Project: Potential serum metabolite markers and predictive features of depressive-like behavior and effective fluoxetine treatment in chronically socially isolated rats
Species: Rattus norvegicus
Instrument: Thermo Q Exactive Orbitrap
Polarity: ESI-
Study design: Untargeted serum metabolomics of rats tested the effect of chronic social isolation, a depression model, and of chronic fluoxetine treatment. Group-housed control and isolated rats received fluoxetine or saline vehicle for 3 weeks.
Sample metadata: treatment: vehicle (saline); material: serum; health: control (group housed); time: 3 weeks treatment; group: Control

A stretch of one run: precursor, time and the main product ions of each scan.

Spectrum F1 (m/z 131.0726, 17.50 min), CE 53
strong (>30%): 85.0663 88.9009 97.9074 131.0731

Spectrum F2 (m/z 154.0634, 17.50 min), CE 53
strong (>30%): 54.2648 60.6545 63.9284 64.7630 87.0503 96.6635 120.0727 130.7010 139.4225

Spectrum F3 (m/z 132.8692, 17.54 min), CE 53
strong (>30%): 132.8693
medium (5-30%): 57.7235 73.4766 77.4258 91.9740 110.3190 113.8109

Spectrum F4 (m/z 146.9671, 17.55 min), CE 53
strong (>30%): 61.9883
medium (5-30%): 87.9258 89.0249 102.9503
weak (<5%): 91.9753

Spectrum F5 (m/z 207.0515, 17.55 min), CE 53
strong (>30%): 55.0600 57.0918 64.2577 75.0696 77.7928 130.3151 166.3983 171.6630

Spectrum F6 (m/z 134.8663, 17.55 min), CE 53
strong (>30%): 134.8668
medium (5-30%): 66.9321 81.9659 84.0384 89.0251

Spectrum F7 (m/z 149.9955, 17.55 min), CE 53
strong (>30%): 52.7608 57.3065 62.9967 98.5658 106.0060 107.6302 111.4307 117.7098 132.7922 149.9951

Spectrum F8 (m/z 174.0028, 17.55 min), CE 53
strong (>30%): 61.9882
medium (5-30%): 89.0251
weak (<5%): 54.0443 91.1237 91.9752 137.1565 165.1609

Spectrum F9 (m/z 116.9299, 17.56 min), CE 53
strong (>30%): 71.0505 86.0012 90.9711 91.9744 96.0174 99.9268 116.9303

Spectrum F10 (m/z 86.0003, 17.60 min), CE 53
strong (>30%): 52.1869 62.6966 86.0003

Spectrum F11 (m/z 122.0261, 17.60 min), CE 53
strong (>30%): 61.9882 91.9747 94.0308 122.0266

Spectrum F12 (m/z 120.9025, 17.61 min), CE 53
strong (>30%): 50.1549 50.2223 51.4916 64.4011 66.0319

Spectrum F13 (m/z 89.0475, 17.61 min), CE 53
strong (>30%): 71.0139 87.0094

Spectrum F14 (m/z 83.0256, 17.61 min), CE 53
strong (>30%): 83.0256
medium (5-30%): 51.4596 57.9193 69.8197

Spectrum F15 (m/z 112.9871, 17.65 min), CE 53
strong (>30%): 68.9958
weak (<5%): 54.8443 62.3719 85.0301 87.7251 91.7538

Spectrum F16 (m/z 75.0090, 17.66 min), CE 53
strong (>30%): 75.0091
medium (5-30%): 66.9609

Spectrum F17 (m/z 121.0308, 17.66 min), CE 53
strong (>30%): 121.0309
medium (5-30%): 64.5815 99.0661

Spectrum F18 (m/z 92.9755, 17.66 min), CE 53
strong (>30%): 51.0458 65.0144

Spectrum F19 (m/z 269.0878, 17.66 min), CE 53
strong (>30%): 67.6610 89.0253 98.3682 107.8905 156.3209

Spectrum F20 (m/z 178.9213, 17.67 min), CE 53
strong (>30%): 51.4463 70.5573 71.5297 74.1512 91.9748 114.1651 144.4076 147.0327 149.4106 151.1844

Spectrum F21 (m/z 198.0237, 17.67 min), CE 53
strong (>30%): 52.4938 61.7428 63.9624 88.8121 91.9751 119.0410 120.7103 145.4831

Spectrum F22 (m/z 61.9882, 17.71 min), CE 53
strong (>30%): 61.9883

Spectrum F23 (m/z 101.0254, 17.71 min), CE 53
strong (>30%): 59.0136 61.7079 66.5401 73.0297 74.1415 92.3357 101.0252

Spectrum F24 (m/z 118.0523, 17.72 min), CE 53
strong (>30%): 50.3035 55.9311 72.0094 74.0248 81.6867

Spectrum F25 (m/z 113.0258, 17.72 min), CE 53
strong (>30%): 68.9958
medium (5-30%): 53.2523 60.5862 69.4799 69.6383
weak (<5%): 50.7006

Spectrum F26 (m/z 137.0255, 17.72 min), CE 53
strong (>30%): 93.0355
medium (5-30%): 51.1693 55.6494 79.4739 87.1543 91.9764 106.8006

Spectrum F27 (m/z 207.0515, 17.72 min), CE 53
strong (>30%): 50.3289 66.2299 73.0761 85.7867 92.7031 102.2578 117.7275 162.7481

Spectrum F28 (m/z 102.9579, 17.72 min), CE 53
strong (>30%): 59.0137 73.0297
medium (5-30%): 89.0363 93.8918

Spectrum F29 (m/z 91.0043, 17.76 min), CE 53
strong (>30%): 55.0164 84.8790

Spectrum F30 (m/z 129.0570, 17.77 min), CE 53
strong (>30%): 84.9439
medium (5-30%): 54.0989 56.7782 57.7943 109.9502 116.5074

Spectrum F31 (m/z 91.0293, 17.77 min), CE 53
strong (>30%): 91.0294
medium (5-30%): 56.6729 74.8042 79.4282

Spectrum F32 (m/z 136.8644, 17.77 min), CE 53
strong (>30%): 93.0354 136.8640
medium (5-30%): 53.3231 53.8651 54.0887 76.0512 91.4745

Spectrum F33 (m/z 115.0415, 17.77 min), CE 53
strong (>30%): 50.7240 50.8259 54.2922 70.8019 74.3828 74.6235 96.1316 99.3904 110.9495

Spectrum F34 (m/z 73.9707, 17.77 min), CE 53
strong (>30%): 50.8123 73.9709

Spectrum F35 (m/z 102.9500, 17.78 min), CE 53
strong (>30%): 59.0137
medium (5-30%): 52.9637 73.0297

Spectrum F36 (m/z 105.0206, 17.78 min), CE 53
strong (>30%): 75.6245 76.0600 79.8676

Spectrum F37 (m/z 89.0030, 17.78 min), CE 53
strong (>30%): 71.0139 87.0093
medium (5-30%): 72.9933

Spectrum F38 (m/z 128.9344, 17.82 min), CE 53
strong (>30%): 84.9438
medium (5-30%): 63.2539 65.3927 65.8801

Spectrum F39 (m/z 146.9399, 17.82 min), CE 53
strong (>30%): 61.9883
medium (5-30%): 87.9261 89.0252 102.9501
weak (<5%): 76.9308 121.9745

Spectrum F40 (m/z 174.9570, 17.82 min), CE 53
strong (>30%): 90.9722 118.9676 146.9623
medium (5-30%): 79.0822 91.9723

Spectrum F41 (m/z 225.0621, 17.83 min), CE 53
strong (>30%): 63.0175 89.0251 193.0161 222.1355

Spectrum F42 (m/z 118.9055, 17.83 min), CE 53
strong (>30%): 52.7163 57.8755 64.4648 67.5064 105.3570

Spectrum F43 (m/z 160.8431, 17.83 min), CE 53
strong (>30%): 51.2872 59.0137 63.7117 66.5463 69.3110 73.0296 86.4236 116.5052 122.7366 160.8432

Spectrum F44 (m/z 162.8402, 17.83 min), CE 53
strong (>30%): 60.2928 65.8212 66.4280 67.3753 67.7084 89.4530 89.8929 91.9724

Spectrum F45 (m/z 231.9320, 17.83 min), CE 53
strong (>30%): 62.9144 73.0784 91.9745 109.0274

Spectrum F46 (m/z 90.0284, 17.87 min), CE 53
strong (>30%): 90.0285
weak (<5%): 54.8045 57.4206 57.8923 86.2831

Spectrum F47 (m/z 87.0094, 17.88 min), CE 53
strong (>30%): 87.0093
medium (5-30%): 53.8896 62.9008 81.3055 83.9050

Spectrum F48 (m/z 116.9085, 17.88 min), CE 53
strong (>30%): 73.0296 83.9991 99.9269

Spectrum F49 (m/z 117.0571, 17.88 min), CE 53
strong (>30%): 53.9783 71.0504 73.0296 99.9271 117.0572
medium (5-30%): 83.9073

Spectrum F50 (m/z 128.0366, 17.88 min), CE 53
strong (>30%): 53.3894 57.0731 58.8811 61.9543 64.2636 69.8450 71.5285 93.8495 97.5860 128.0365

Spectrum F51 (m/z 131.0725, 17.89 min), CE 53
strong (>30%): 63.4705 67.0084 82.3927 85.0664 91.9745

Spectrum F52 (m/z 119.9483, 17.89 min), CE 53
strong (>30%): 61.9883
medium (5-30%): 53.7014 54.7717 55.8459 61.9854 63.3103 83.0273

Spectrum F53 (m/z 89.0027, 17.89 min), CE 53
strong (>30%): 71.0139 87.0093

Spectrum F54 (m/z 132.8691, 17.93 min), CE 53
strong (>30%): 132.8692
medium (5-30%): 53.5094 69.2615

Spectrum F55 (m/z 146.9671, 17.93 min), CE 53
strong (>30%): 61.9883
medium (5-30%): 89.0254
weak (<5%): 70.9113 72.9057 87.9260 102.9499

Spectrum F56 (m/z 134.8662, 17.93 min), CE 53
strong (>30%): 134.8667
medium (5-30%): 54.0674 107.9501 120.0735

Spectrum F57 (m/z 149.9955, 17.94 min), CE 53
strong (>30%): 56.7068 58.4881 69.5484 85.4173 129.9102 149.9960

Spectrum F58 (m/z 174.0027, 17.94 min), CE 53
strong (>30%): 61.9883
weak (<5%): 53.5220 55.9453 88.7351 112.8049 146.9897

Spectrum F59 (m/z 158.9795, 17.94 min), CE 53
strong (>30%): 57.9234 61.4091 64.5213 69.7246 77.1305 83.5743 102.9904 109.7281 122.3199

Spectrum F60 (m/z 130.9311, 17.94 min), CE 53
strong (>30%): 59.5833 62.5839 68.3583 85.0667 107.3896 112.0739

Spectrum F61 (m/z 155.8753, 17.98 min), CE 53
strong (>30%): 57.9755 155.8752
medium (5-30%): 57.2715 86.2912 103.6768

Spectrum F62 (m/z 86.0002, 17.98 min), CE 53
strong (>30%): 63.6595 72.0663 86.0002
medium (5-30%): 54.1431 54.3781 54.5810 58.3222 59.8788 79.8060

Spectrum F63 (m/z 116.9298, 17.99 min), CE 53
strong (>30%): 73.0298 99.9271 116.9299
medium (5-30%): 69.0487 72.0640

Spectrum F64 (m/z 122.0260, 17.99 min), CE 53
strong (>30%): 61.9882 91.9770 94.0307 122.0267

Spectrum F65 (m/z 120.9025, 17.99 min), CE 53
strong (>30%): 52.0966 64.6085 80.7600

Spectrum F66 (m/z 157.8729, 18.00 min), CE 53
strong (>30%): 57.9755
medium (5-30%): 50.1408 55.6005 56.5438 62.4708 63.5459 65.8413 76.3169 99.9227 157.8737

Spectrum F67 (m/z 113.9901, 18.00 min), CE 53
strong (>30%): 54.8806 57.7501 58.5307 68.2388 68.5598 79.0903 86.8190 98.3773

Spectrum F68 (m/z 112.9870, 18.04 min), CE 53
strong (>30%): 68.9958
medium (5-30%): 51.0297 77.0805 85.0299
weak (<5%): 58.9210

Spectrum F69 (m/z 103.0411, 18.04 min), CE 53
strong (>30%): 57.0342 59.0137 73.0296 103.0410

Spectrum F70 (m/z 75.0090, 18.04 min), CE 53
strong (>30%): 75.0089
medium (5-30%): 55.8265

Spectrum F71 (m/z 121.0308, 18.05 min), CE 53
strong (>30%): 121.0308
medium (5-30%): 58.9253 70.6211 95.1678 100.6423 108.2896 111.5235

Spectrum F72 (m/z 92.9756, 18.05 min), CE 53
strong (>30%): 81.2411

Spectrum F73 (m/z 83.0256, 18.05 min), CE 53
strong (>30%): 69.8082 79.8128 83.0258
medium (5-30%): 52.6791 58.4969 71.2020 80.5706

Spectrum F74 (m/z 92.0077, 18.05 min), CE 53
strong (>30%): 50.3140 59.0938 62.6575 63.6752 71.8704

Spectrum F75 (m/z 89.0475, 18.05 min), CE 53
strong (>30%): 71.0140 87.0094

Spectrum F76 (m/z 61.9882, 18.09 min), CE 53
strong (>30%): 61.9883

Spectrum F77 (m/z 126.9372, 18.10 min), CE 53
strong (>30%): 82.9467
medium (5-30%): 50.4983 70.9508 72.5860 73.0951 94.2688 108.6446

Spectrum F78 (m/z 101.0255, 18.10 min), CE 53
strong (>30%): 59.0136 73.0298 77.9029 85.0160 91.9754 101.0253

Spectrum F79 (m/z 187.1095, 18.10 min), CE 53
strong (>30%): 187.1095
medium (5-30%): 111.0125 115.0223 146.1048

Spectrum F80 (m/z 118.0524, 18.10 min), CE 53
strong (>30%): 55.0790 63.7149 74.0251 81.6539

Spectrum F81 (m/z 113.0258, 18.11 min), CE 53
strong (>30%): 68.9958
medium (5-30%): 79.4824
weak (<5%): 69.0660 83.6137

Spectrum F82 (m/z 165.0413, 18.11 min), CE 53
strong (>30%): 57.3748 58.7333 67.8731 74.2353 91.9739 118.7480

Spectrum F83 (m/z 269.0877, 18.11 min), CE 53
strong (>30%): 55.9537 72.2445 75.6207 89.0255 91.9725 118.4080 128.2345 131.2997 180.7200 193.7197

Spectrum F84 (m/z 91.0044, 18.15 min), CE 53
strong (>30%): 51.2107 66.1003 88.3772

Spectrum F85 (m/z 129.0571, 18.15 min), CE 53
strong (>30%): 84.9437
medium (5-30%): 53.1931 63.6996 74.2117 87.9570 118.8167 122.6439

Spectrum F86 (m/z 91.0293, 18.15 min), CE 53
strong (>30%): 91.0294
medium (5-30%): 54.3096

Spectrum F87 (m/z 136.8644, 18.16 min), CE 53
strong (>30%): 91.9769 93.0354 136.8637
medium (5-30%): 67.9380

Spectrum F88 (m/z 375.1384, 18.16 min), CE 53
strong (>30%): 67.5134 67.5883 92.9718 187.1098 238.3488

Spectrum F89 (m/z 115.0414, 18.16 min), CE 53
strong (>30%): 65.6760 85.6577 106.4866

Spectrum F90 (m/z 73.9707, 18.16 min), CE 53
strong (>30%): 51.0190 53.5269 55.4777 58.2489 61.1916 64.6684 65.0615 67.6246 67.6996 73.9707

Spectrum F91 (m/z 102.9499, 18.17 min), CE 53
strong (>30%): 57.0343 59.0137 73.0297
medium (5-30%): 92.9829

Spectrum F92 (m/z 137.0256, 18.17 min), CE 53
strong (>30%): 93.0353
medium (5-30%): 56.9074 65.9389 133.8279

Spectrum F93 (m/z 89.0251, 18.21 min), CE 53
strong (>30%): 89.0250
weak (<5%): 71.0138 87.0092

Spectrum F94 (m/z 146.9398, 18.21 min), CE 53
strong (>30%): 61.9882
medium (5-30%): 89.0250 102.9498
weak (<5%): 58.9589 72.9594 74.1070 87.9257 117.9330 130.9407

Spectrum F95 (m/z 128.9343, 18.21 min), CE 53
strong (>30%): 68.7482 69.3932 72.8848 75.3328 76.7234 84.9438 87.4708 116.1032

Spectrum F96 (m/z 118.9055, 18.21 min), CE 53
strong (>30%): 50.4487 84.0131 107.7481

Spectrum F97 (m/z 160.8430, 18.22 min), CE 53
strong (>30%): 73.0296 82.0267 90.8746 160.8439

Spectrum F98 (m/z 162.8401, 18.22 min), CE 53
strong (>30%): 50.2153 50.3874 54.3038 58.1759 71.8763 115.7134 118.9126 162.8401

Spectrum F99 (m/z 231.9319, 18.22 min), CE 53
strong (>30%): 59.6116 67.5218 69.7218 97.1099 106.9013 152.1873 208.5270

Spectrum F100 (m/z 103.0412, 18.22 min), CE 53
strong (>30%): 55.5499 55.7739 59.0134 60.8143
